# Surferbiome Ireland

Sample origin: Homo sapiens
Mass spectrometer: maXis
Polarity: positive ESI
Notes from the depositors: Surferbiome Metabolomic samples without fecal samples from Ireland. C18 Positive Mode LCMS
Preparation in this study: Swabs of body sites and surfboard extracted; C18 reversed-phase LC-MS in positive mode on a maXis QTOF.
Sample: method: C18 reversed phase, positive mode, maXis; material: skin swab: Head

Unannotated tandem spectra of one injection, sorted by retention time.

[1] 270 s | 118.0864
Very strong: m/z 118.0871
Medium: m/z 117.5140, 117.0877, 118.0553, 118.3515

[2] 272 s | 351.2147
Very strong: m/z 351.2138
Medium: m/z 349.1952, 125.0947, 149.0624, 333.3060, 333.2046, 334.2015, 132.0742, 141.0889, 105.0361

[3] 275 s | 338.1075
Very strong: m/z 338.1083, 149.0609, 305.1767, 336.1817
Strong: m/z 109.0719, 273.1250, 310.2011, 82.0276, 123.0820, 157.0837

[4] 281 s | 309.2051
Very strong: m/z 309.2008, 291.1967
Strong: m/z 275.2002, 293.2137, 193.1188, 273.1847, 149.0920, 307.1909, 170.1012, 175.0680

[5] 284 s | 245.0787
Very strong: m/z 245.0810
Strong: m/z 224.0966, 221.0066, 191.1412, 121.0637, 103.0774, 125.0615, 125.0926, 239.2682, 237.1023

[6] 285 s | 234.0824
Very strong: m/z 234.0812
Medium: m/z 133.1028, 193.1057, 192.1786, 93.0148, 95.0503, 216.1985, 161.1281, 217.1993, 190.0188

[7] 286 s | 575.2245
Very strong: m/z 337.1047
Strong: m/z 261.1105, 365.1390
Medium: m/z 573.3485, 261.1503, 366.1453, 338.1024, 335.1883, 555.2997, 573.2926

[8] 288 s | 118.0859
Very strong: m/z 118.0862
Medium: m/z 95.0503

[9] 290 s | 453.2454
Very strong: m/z 453.2458
Medium: m/z 451.2652, 233.0802, 109.0650, 165.0918, 419.2444, 122.1069, 141.0496, 398.2630, 362.1529

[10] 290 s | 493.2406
Very strong: m/z 493.2397
Medium: m/z 491.2997, 455.2602, 205.1204, 377.2625, 249.1100, 197.1158, 167.0700, 443.2718, 150.1000

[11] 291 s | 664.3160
Very strong: m/z 227.1422, 347.1834, 527.2442, 167.1078, 467.2274, 245.1446
Strong: m/z 279.1542, 433.2625, 184.1228, 662.3656

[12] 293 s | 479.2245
Very strong: m/z 233.0796
Strong: m/z 269.1350
Medium: m/z 234.0795, 235.0928, 477.2819, 211.1319, 441.2447, 227.1259, 459.3045, 477.2369

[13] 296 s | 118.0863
Very strong: m/z 118.0869
Medium: m/z 117.0899, 117.1136, 118.1182, 118.0210

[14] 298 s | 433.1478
Very strong: m/z 433.1486, 403.1005
Medium: m/z 418.1229, 373.0663, 404.1054, 189.1107, 241.1093, 385.0864, 358.0646, 245.1363

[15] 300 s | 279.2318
Very strong: m/z 279.2296
Medium: m/z 181.1211, 127.1097, 109.1025, 177.1252, 168.0719, 163.0741, 135.0730, 161.1279, 245.0989

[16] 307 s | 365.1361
Very strong: m/z 365.1352
Medium: m/z 125.0948, 363.1711, 350.2240, 183.1144, 363.2198, 309.1692, 191.0888, 163.1555, 227.1719

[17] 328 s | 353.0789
Very strong: m/z 353.0811
Strong: m/z 163.1505
Medium: m/z 337.2387, 101.0591, 103.0760, 109.1004, 250.1258, 121.0681, 261.2243, 335.2506

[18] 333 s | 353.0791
Very strong: m/z 353.0788, 279.2506, 351.2159, 261.2185, 262.2262
Strong: m/z 109.1003, 159.1220, 337.2405, 99.0826, 331.2918

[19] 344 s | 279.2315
Very strong: m/z 279.2324, 243.2076
Strong: m/z 137.1440, 149.0241, 135.1147, 95.0864, 167.0326, 261.2149, 151.1541, 219.2106

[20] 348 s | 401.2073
Very strong: m/z 401.2057
Medium: m/z 345.1429, 149.0584, 307.6788, 147.1192, 161.1004, 135.1125, 370.1524, 135.0824, 195.1025

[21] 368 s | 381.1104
Very strong: m/z 381.1101
Medium: m/z 149.1350, 105.0343, 163.1092, 237.1179, 205.1977, 296.1845, 364.2904, 135.0895, 184.0722

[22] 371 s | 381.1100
Very strong: m/z 381.1122
Medium: m/z 379.2694, 201.1515, 184.0707, 99.0470, 118.0945, 224.1324, 347.2098, 263.2169, 122.1027

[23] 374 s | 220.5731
Very strong: m/z 105.0337
Strong: m/z 218.0683, 209.0703, 160.9895, 163.0754, 123.1152, 163.0922, 178.9956, 210.0668, 215.0220

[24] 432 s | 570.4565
Very strong: m/z 570.4553
Strong: m/z 553.4255, 177.1107
Medium: m/z 133.0848, 89.0581, 559.8786, 553.3657, 245.1372, 469.3502, 567.4483

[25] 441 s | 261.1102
Very strong: m/z 261.1109
Medium: m/z 160.9918, 243.2324, 91.0525, 209.1543, 113.0704, 227.1629, 114.0596, 123.0776, 258.8585

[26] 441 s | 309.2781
Very strong: m/z 121.1008, 125.0970, 263.2362, 245.2314
Strong: m/z 123.1167, 95.0968, 119.0822, 149.1323, 246.2349, 165.1573

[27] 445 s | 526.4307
Very strong: m/z 526.4301
Strong: m/z 509.4049, 483.3460, 89.0581
Medium: m/z 279.2411, 195.0997, 523.3689, 203.1865, 255.1596, 319.2479

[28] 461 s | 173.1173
Very strong: m/z 173.1192
Strong: m/z 99.0800
Medium: m/z 117.0926, 89.0604, 133.1256, 130.0292, 119.0879, 149.9710, 99.0963

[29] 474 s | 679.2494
Very strong: m/z 365.1349
Strong: m/z 337.1024
Medium: m/z 366.1392, 676.5045, 367.1378, 133.0842, 677.4481, 676.9620, 677.4679, 338.1066

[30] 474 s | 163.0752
Very strong: m/z 163.0735, 105.0322
Medium: m/z 76.9523, 117.9819, 145.9739, 145.8130, 117.9603, 121.1006

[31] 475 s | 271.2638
Very strong: m/z 271.2610
Strong: m/z 96.0900, 151.1150
Medium: m/z 101.0611, 85.0985, 233.2310, 231.1289, 110.1034, 103.0754, 107.0833

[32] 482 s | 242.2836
Very strong: m/z 242.2868
Medium: m/z 140.1094, 156.8148, 138.8300, 113.9875, 172.9937, 86.0050, 223.0592, 182.1125, 183.0822

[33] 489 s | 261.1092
Very strong: m/z 261.1128
Medium: m/z 209.1458, 245.1459, 227.1720, 191.1411, 151.1076, 172.0876, 247.2449, 90.0971, 245.2268

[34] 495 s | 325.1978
Very strong: m/z 325.1996
Medium: m/z 133.0914, 117.0964, 237.2248, 93.0742, 252.8652, 307.2430, 289.2939, 173.0748, 83.0870

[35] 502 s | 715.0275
Very strong: m/z 117.0908, 233.1739, 711.5482
Strong: m/z 115.0746, 101.0955, 175.1330, 447.2974, 273.1841, 389.2483, 108.0859

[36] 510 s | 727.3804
Very strong: m/z 337.1046
Medium: m/z 338.1096, 724.4663, 724.9706, 725.5541, 725.4664, 725.3932, 723.3976
Weak: m/z 413.2664, 723.4512

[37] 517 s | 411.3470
Very strong: m/z 411.3475
Strong: m/z 395.3733
Medium: m/z 95.0857, 97.0667, 393.3558, 159.1152, 135.1171, 149.0609, 156.1460, 409.3268

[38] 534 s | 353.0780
Very strong: m/z 351.2136, 353.0798
Strong: m/z 334.3116, 87.0405, 351.1147, 152.0990, 228.2430, 351.1471, 143.0684, 151.0949

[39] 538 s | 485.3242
Very strong: m/z 485.3249
Strong: m/z 483.4086, 466.3815, 284.1871, 465.3792
Medium: m/z 482.4013, 170.1221, 125.0838, 185.1160, 133.0846

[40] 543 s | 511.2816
Very strong: m/z 142.9383
Medium: m/z 511.2851, 509.4252, 144.9364, 160.9564, 365.1401, 144.0900, 203.1947, 99.0844, 332.2977

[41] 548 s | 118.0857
Very strong: m/z 118.0866
Strong: m/z 100.0764

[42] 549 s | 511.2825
Very strong: m/z 142.9388
Strong: m/z 511.2862
Medium: m/z 160.9500, 445.2264, 338.1177, 91.0583, 338.1616, 240.1578, 361.2916, 121.1031

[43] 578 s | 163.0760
Very strong: m/z 163.0769
Strong: m/z 105.0361
Medium: m/z 124.0902, 78.9571, 105.0416, 145.9507, 134.9582, 123.0803

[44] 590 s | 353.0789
Very strong: m/z 351.2142, 353.0762
Strong: m/z 158.9600, 230.1392, 351.1760, 90.9830, 160.0805, 196.0925, 80.9477, 351.1168

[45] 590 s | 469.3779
Very strong: m/z 469.3804
Strong: m/z 337.1088, 200.9630, 287.1770, 331.1945
Medium: m/z 261.1573, 315.3062, 453.3200, 115.1132, 104.9712

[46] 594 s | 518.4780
Very strong: m/z 227.2011
Medium: m/z 228.2038, 501.4473, 502.4532, 518.4819, 247.3016, 255.2311, 227.2896
Weak: m/z 199.1705, 227.9524

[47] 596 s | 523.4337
Very strong: m/z 523.4344
Medium: m/z 521.8668, 230.1930, 355.1813, 263.9008, 181.9516, 234.9676, 252.8765, 269.0928, 521.2221

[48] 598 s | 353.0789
Very strong: m/z 353.0795
Strong: m/z 230.1403
Medium: m/z 351.1773, 351.2116, 265.2043, 330.8798, 251.2120, 285.1406, 270.8505, 327.7559

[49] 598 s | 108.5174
Very strong: m/z 98.0141
Strong: m/z 78.0001, 87.0023, 100.0188, 89.0081, 90.9503, 99.0115, 86.0070, 89.9389

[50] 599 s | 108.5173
Very strong: m/z 87.0025
Strong: m/z 86.0069, 95.0311, 90.9483
Medium: m/z 86.1157

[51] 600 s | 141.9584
Very strong: m/z 97.9685, 128.9483
Strong: m/z 82.0262, 113.8964, 98.9679, 89.9407, 113.9609, 99.0688, 119.9596, 125.9855

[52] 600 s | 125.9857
Very strong: m/z 125.9851, 84.9592, 102.9704, 84.9172, 114.0206, 98.1017, 102.9849, 106.9416, 90.9483, 120.9807

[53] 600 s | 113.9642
Very strong: m/z 113.9635
Strong: m/z 102.0067, 99.0075

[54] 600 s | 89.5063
Very strong: m/z 87.0028
Strong: m/z 79.0179
Medium: m/z 87.9871, 77.9971
